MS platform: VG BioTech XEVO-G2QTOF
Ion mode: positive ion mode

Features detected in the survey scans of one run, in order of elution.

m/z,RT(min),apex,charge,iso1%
725.186,2.62,1.5e2,-,-
317.098,2.62,1.3e2,-,-
517.123,2.63,5.3e2,-,-
692.176,2.63,5.2e2,-,-
213.121,2.63,1.5e2,-,-
705.162,2.64,5.9e2,1,31
172.094,2.64,3.5e2,-,-
127.075,2.64,3.3e2,-,-
261.058,2.64,2.3e2,-,-
690.159,2.64,2.0e2,-,-
295.081,2.64,1.8e2,-,-
182.081,2.64,1.6e2,-,-
454.223,2.64,1.3e2,-,-
517.138,2.64,8.6e2,-,-
137.058,2.64,6.0e2,-,-
477.181,2.64,3.4e2,-,-
363.106,2.64,3.4e2,-,-
516.113,2.64,3.1e2,-,-
747.153,2.64,3.0e2,-,-
182.980,2.64,3.0e2,-,-
490.251,2.64,1.7e2,-,-
125.096,2.64,1.4e2,-,-
721.163,2.64,1.3e2,-,-
182.119,2.65,4.5e2,-,-
516.122,2.65,4.3e2,-,-
692.186,2.65,2.9e2,-,-
354.119,2.65,2.5e2,-,-
312.153,2.65,2.4e2,-,-
447.137,2.65,2.2e2,-,-
481.193,2.65,1.7e2,-,-
492.194,2.65,1.3e2,-,-
179.033,2.67,8.0e2,-,-
353.084,2.67,5.8e2,-,-
408.015,2.67,3.9e2,-,-
803.138,2.67,1.9e2,-,-
153.127,2.67,1.4e2,-,-
145.028,2.68,7.5e2,-,-
353.088,2.68,7.1e2,-,-
762.116,2.68,4.3e2,-,-
1116.206,2.68,3.0e2,-,-
